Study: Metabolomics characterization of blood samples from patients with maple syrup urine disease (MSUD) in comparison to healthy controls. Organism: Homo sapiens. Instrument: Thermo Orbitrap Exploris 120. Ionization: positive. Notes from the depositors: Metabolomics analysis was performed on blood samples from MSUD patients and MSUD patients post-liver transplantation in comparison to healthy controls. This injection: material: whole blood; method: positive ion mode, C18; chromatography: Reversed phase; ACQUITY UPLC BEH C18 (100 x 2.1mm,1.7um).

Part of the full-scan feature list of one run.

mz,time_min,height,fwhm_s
216.1956,5.31,1.1e6,2
252.1075,5.31,1.0e6,3
104.1153,5.31,7.8e5,52
329.0043,5.32,9.8e5,21
209.0806,5.32,7.9e5,51
100.0247,5.34,1.4e7,3
130.0168,5.34,5.4e6,91
207.1074,5.35,1.1e6,59
114.0735,5.36,8.7e6,13
210.1279,5.36,1.9e6,7
200.1642,5.37,1.1e6,3
148.0507,5.38,1.3e6,119
419.2605,5.38,1.1e7,11
435.2344,5.38,1.9e6,10
151.0421,5.38,8.8e5,4
123.0426,5.38,8.6e5,4
103.1120,5.39,8.3e6,6
397.2787,5.39,5.9e6,14
138.0273,5.39,4.8e6,47
71.0296,5.39,2.7e6,108
174.1850,5.39,1.2e6,3
170.0238,5.39,8.6e5,17
88.1125,5.40,1.2e7,4
178.0477,5.40,2.6e6,78
186.0435,5.40,1.2e6,143
170.0628,5.42,2.2e6,7
94.0284,5.42,1.3e6,10
151.0002,5.42,1.0e6,10
189.0775,5.42,9.5e5,27
306.2631,5.42,2.7e6,3
115.0116,5.42,1.6e6,74
88.1125,5.44,1.2e7,3
398.2821,5.44,1.3e6,19
100.0247,5.45,1.3e7,9
159.0168,5.45,2.4e6,79
167.0126,5.45,2.1e6,122
82.5513,5.45,1.0e6,14
317.1886,5.45,7.0e6,3
118.0350,5.45,1.6e6,19
160.5505,5.45,8.5e5,6
294.0493,5.46,8.3e5,43
200.9728,5.46,8.2e5,46
94.0287,5.48,1.2e6,5
581.5649,5.48,9.3e5,4
82.5238,5.48,8.9e5,5
463.2863,5.48,8.2e5,7
95.0487,5.49,1.2e6,4
186.0609,5.49,1.4e6,70
141.1133,5.49,8.2e5,24
129.0201,5.50,4.4e6,56
88.1125,5.52,1.4e7,3
890.1003,5.52,1.6e6,2
890.4346,5.52,1.1e6,3
301.1403,5.52,9.6e5,42
398.2045,5.52,8.6e5,30
275.1188,5.53,2.4e6,7
160.5505,5.53,8.3e5,3
103.1120,5.54,8.1e6,5
285.0165,5.54,1.0e6,29
82.5344,5.54,9.0e5,19
129.0396,5.55,5.0e6,111
92.0529,5.56,2.3e6,22
180.0449,5.56,1.4e6,30
233.9677,5.56,1.1e6,24
94.0646,5.56,1.0e6,4
280.1618,5.57,9.0e5,30
231.9704,5.59,1.6e6,54
82.5237,5.59,1.0e6,9
122.0965,5.59,8.7e5,32
91.0451,5.60,2.8e6,80
882.8914,5.60,1.2e6,2
596.2519,5.60,1.1e6,3
136.0616,5.60,8.4e5,39
103.1120,5.60,7.7e6,4
74.0327,5.60,5.4e6,27
88.1125,5.61,1.4e7,6
147.0501,5.61,8.2e6,187
612.2663,5.61,7.0e6,3
125.0379,5.61,7.0e6,37
171.0700,5.61,3.6e6,69
623.2514,5.61,2.1e6,3
139.0281,5.61,1.0e6,22
170.0571,5.61,9.9e5,8
89.5071,5.61,7.8e5,14
160.0817,5.62,4.9e6,82
152.0321,5.62,1.1e6,24
148.0967,5.62,8.6e5,21
102.5530,5.63,2.2e6,19
377.1925,5.63,8.4e5,5
89.5453,5.63,8.0e5,9
141.0507,5.63,4.4e6,74
94.0652,5.63,1.4e6,8
170.1070,5.63,8.2e5,49
83.0392,5.64,7.5e6,86
100.0246,5.65,1.3e7,14
111.0097,5.65,4.3e6,78
83.0151,5.65,2.2e6,53
119.0554,5.65,1.9e6,83
139.5272,5.65,1.8e6,30
218.9832,5.65,1.5e6,41
99.0294,5.65,1.5e6,37
119.9878,5.65,1.1e6,15
130.0738,5.65,7.9e5,25
187.0813,5.66,1.5e6,34
262.0311,5.66,1.1e6,13
1010.7442,5.66,8.9e5,5
179.1126,5.66,8.5e5,40
79.0547,5.66,8.0e5,4
241.9991,5.67,4.5e6,61
286.0431,5.67,3.4e6,42
261.0300,5.67,3.1e6,62
151.0420,5.67,1.0e6,10
263.0275,5.67,9.0e5,31
88.1125,5.67,1.4e7,2
84.0867,5.67,9.9e5,12
162.0792,5.67,9.6e5,33
158.0660,5.67,9.5e5,34
74.0328,5.68,5.8e6,22
191.0945,5.68,2.9e6,74
84.0118,5.68,2.8e6,35
84.0675,5.68,2.8e6,8
154.0360,5.68,1.5e6,41
84.0884,5.68,9.2e5,14
245.1355,5.68,9.0e5,32
225.9863,5.68,8.2e5,15
284.0459,5.69,1.2e7,43
188.0765,5.69,6.3e6,84
91.5428,5.69,5.5e6,82
331.2163,5.69,3.0e6,3
223.9886,5.69,2.8e6,27
267.0124,5.69,2.1e6,33
266.0160,5.69,2.0e6,42
173.0670,5.69,1.5e6,45
113.1075,5.69,1.3e6,2
278.0118,5.69,1.0e6,19
170.0242,5.69,8.5e5,23
256.9834,5.70,3.0e6,32
243.9967,5.70,1.4e6,46
224.9895,5.70,1.1e6,9
303.0768,5.70,4.0e6,44
223.0922,5.70,8.6e5,15
169.0456,5.71,5.3e6,69
285.0470,5.71,3.6e6,33
168.0504,5.71,2.4e6,66
117.0398,5.71,1.9e6,99
304.0781,5.71,1.5e6,33
734.9801,5.71,1.4e6,6
136.0010,5.71,8.2e5,14
265.0150,5.72,6.9e6,44
243.0002,5.72,1.3e6,32
243.0198,5.72,1.2e6,27
277.0157,5.72,1.0e6,29
131.0373,5.72,9.5e5,68
170.0746,5.72,9.4e5,25
124.0412,5.73,6.8e6,25
74.5311,5.73,6.3e6,75
104.5596,5.73,5.1e6,51
112.0064,5.73,4.3e6,45
124.0437,5.73,2.4e6,23
94.0622,5.73,1.6e6,14
293.0480,5.74,2.7e6,45
94.0496,5.74,1.2e6,2
305.0743,5.74,1.2e6,29
171.0432,5.74,1.0e6,48
218.1207,5.74,2.1e6,2
292.1802,5.74,1.2e6,3
255.9873,5.74,1.2e6,26
167.9935,5.75,2.2e6,9
177.1120,5.75,1.2e6,3
590.3568,5.77,8.7e5,3
679.4134,5.77,8.7e5,3
345.2375,5.78,5.1e6,3
613.3719,5.79,8.0e5,3
295.0453,5.80,1.4e6,44
161.0140,5.81,1.3e6,23
970.1135,5.81,7.9e5,2
82.0142,5.81,1.2e7,10
274.0171,5.81,6.7e6,51
455.3203,5.81,6.1e6,13
144.0687,5.81,4.8e6,53
331.2043,5.81,4.4e6,3
143.0035,5.81,4.2e6,63
493.2761,5.81,3.5e6,13
239.1486,5.81,3.0e6,7
162.0344,5.81,2.7e6,66
341.2216,5.81,2.6e6,9
151.0279,5.81,1.2e6,22
101.0451,5.81,1.2e6,11
201.0504,5.81,1.1e6,13
249.1549,5.81,1.1e6,26
170.0573,5.81,8.7e5,6
100.0504,5.81,8.4e5,10
83.5364,5.82,1.4e7,4
254.9862,5.82,4.6e6,45
264.9895,5.82,1.0e6,22
92.5416,5.82,9.4e5,20
276.0143,5.83,3.7e6,41
97.0013,5.83,1.1e6,41
203.1294,5.83,1.1e6,19
280.1618,5.83,9.5e5,13
181.1069,5.83,9.1e5,11
74.0340,5.84,2.9e6,19
88.0220,5.84,1.5e6,5
231.1251,5.84,1.2e6,15
202.0648,5.84,1.2e6,10
151.0011,5.84,1.1e6,8
141.0562,5.84,9.7e5,14
171.0662,5.84,1.4e7,95
125.0379,5.84,7.7e6,21
160.0372,5.84,5.9e6,53
143.0720,5.84,4.3e6,54
95.5459,5.84,2.7e6,42
188.0709,5.84,1.1e6,12
114.5585,5.84,9.2e5,3
130.0405,5.84,7.8e5,55
138.0273,5.85,5.7e6,29
214.1797,5.85,2.0e6,3
275.0181,5.85,2.0e6,47
216.1592,5.85,1.8e6,2
104.0626,5.85,1.8e6,6
301.0361,5.85,1.3e6,13
204.1261,5.85,1.3e6,13
341.2622,5.85,1.3e6,7
179.0538,5.85,1.1e6,16
267.9828,5.85,1.0e6,28
104.0494,5.85,8.7e5,4
222.0918,5.86,2.4e6,36
282.0052,5.86,1.0e6,15
159.0558,5.86,8.7e5,5
158.0661,5.86,8.6e5,5
217.1156,5.86,8.0e5,12
230.1233,5.87,9.0e6,40
202.1285,5.87,8.6e6,15
140.0555,5.87,7.7e6,50
164.0666,5.87,5.8e6,41
168.0252,5.87,3.9e6,42
157.0582,5.87,3.7e6,54
94.5440,5.87,3.1e6,9
159.0864,5.87,3.1e6,14
265.9855,5.87,3.0e6,38
185.0952,5.87,2.5e6,19
213.0900,5.87,2.1e6,15
184.1180,5.87,1.9e6,12
212.0935,5.87,1.7e6,13
113.0762,5.87,1.2e6,15
454.3457,5.87,9.0e5,7
161.0379,5.87,8.2e5,15
94.5471,5.88,1.3e7,46
203.0608,5.88,5.6e6,30
182.0327,5.88,5.3e6,26
192.0615,5.88,4.5e6,24
84.0670,5.88,3.4e6,7
161.1019,5.88,3.2e6,51
184.0300,5.88,3.0e6,19
187.0562,5.88,2.1e6,49
198.0847,5.88,2.0e6,12
210.1278,5.88,1.6e6,12
190.0742,5.88,1.6e6,5
227.1249,5.88,1.5e6,3
181.0820,5.88,1.4e6,15
89.0601,5.88,8.9e5,19
291.0072,5.88,8.7e5,23
257.1676,5.88,7.7e5,2
415.3085,5.88,4.1e6,22
190.0975,5.88,2.1e6,73
87.0445,5.88,9.8e5,6
205.1432,5.88,8.2e5,3
223.1536,5.89,8.9e5,3
141.0063,5.91,9.0e6,68
104.0610,5.91,3.2e6,8
263.9884,5.91,3.1e6,42
268.1930,5.91,2.0e6,3
244.9575,5.91,2.0e6,28
398.2046,5.91,1.3e6,11
130.0738,5.91,9.6e5,12
211.0924,5.92,1.4e7,37
201.0637,5.92,1.0e7,30
269.2008,5.92,7.4e6,3
220.0945,5.92,4.8e6,32
228.0825,5.92,2.0e6,11
268.1693,5.92,1.9e6,3
246.9547,5.92,1.9e6,29
283.0193,5.92,1.5e6,20
267.1850,5.92,1.4e6,6
185.1070,5.92,1.4e6,3
151.0703,5.92,8.1e5,7
138.0273,5.92,5.4e6,6
513.3621,5.92,4.8e6,5
103.0506,5.92,4.2e6,13
334.2943,5.92,3.7e6,3
200.1129,5.92,2.3e6,14
171.1490,5.92,2.0e6,13
232.1210,5.92,1.5e6,13
228.2319,5.92,1.1e6,7
221.1595,5.92,9.4e5,12
151.0424,5.92,9.3e5,3
319.2735,5.92,8.9e5,4
184.0986,5.93,2.9e6,6
551.3177,5.93,2.6e6,4
442.3364,5.93,2.1e6,3
130.0862,5.93,1.8e6,14
357.2199,5.93,1.7e6,2
474.3527,5.93,1.4e6,11
202.2162,5.94,2.8e6,2
425.2233,5.94,1.3e6,9
443.2318,5.95,3.7e6,3
209.0517,5.95,1.0e6,10
130.0651,5.95,7.9e5,9
333.2894,5.95,7.8e5,2
165.0673,5.95,7.8e5,9
144.1382,5.95,7.6e6,2
350.2531,5.95,1.8e6,17
185.1145,5.95,9.4e5,10
232.1361,5.96,3.5e6,3
84.0674,5.96,3.5e6,5
236.0306,5.96,1.5e6,3
375.6083,5.96,1.5e6,2
353.1155,5.96,1.5e6,4
182.1537,5.96,1.4e6,3
113.1075,5.96,1.3e6,16
709.1904,5.96,1.1e6,5
177.1273,5.96,1.1e6,5
355.0951,5.97,3.2e6,4
382.1533,5.97,2.9e6,3
226.1797,5.97,2.8e6,3
244.1903,5.97,2.1e6,2
266.1723,5.97,1.6e6,2
359.2354,5.97,1.6e6,2
225.1448,5.97,1.1e6,15
194.1555,5.97,1.0e6,7
198.1850,5.97,8.6e5,2
687.2141,5.98,1.4e7,4
588.4305,5.98,1.0e7,4
593.3861,5.98,7.0e6,3
199.1802,5.98,6.4e6,3
241.1331,5.98,1.5e6,3
571.4045,5.98,1.5e6,4
609.3595,5.98,8.9e5,3
291.0706,5.99,8.3e6,2
327.1182,5.99,6.9e6,3
164.0629,5.99,6.5e6,2
365.1800,5.99,5.8e6,2
351.1280,5.99,5.1e6,3
286.0918,5.99,4.7e6,3
205.0857,5.99,3.1e6,3
84.0664,5.99,3.1e6,3
136.0317,5.99,3.0e6,3
261.0518,5.99,2.7e6,2
305.1226,5.99,2.2e6,2
304.1022,5.99,2.2e6,2
489.1353,5.99,1.8e6,2
139.0388,5.99,1.6e6,2
148.0967,5.99,1.2e6,13
309.1261,5.99,1.2e6,7
74.0340,5.99,1.1e6,6
106.0865,5.99,1.1e6,12
151.0729,5.99,9.7e5,7
467.1542,5.99,9.3e6,2
191.0700,5.99,8.3e6,3
332.0971,5.99,6.5e6,2
227.0662,5.99,5.9e6,2
246.0970,5.99,5.1e6,2
147.5397,5.99,4.1e6,2
121.0285,5.99,4.1e6,3
167.0337,5.99,4.0e6,3
193.6542,5.99,4.0e6,12
267.0598,5.99,3.6e6,3
190.0496,5.99,3.4e6,3
417.2774,5.99,2.3e6,6
527.2113,5.99,1.8e6,2
283.0337,5.99,1.6e6,2
320.1699,5.99,1.6e6,2
323.1330,5.99,1.6e6,2
309.0813,5.99,1.4e6,2
505.3338,5.99,1.3e6,4
526.3363,5.99,1.1e6,2
127.1117,5.99,9.3e5,10
228.1955,6.00,8.6e6,4
250.1773,6.00,2.4e6,3
500.3784,6.00,1.5e6,4
218.5635,6.00,1.0e6,2
301.0746,6.01,1.0e6,3
242.2109,6.02,3.4e6,3
211.1801,6.02,3.0e6,3
406.3518,6.02,2.9e6,2
283.1506,6.02,2.5e6,5
316.1222,6.02,2.4e6,1
166.0641,6.02,1.9e6,3
329.1924,6.02,1.7e6,5
86.0879,6.02,9.1e5,8
118.0652,6.02,1.1e7,4
398.1643,6.02,8.3e6,2
225.5913,6.02,6.3e6,3
246.1045,6.02,5.1e6,2
93.0702,6.02,5.0e6,3
281.1013,6.02,4.8e6,3
165.5628,6.02,3.9e6,3
234.5967,6.02,3.6e6,3
466.2213,6.02,3.3e6,3
119.0492,6.02,3.0e6,2
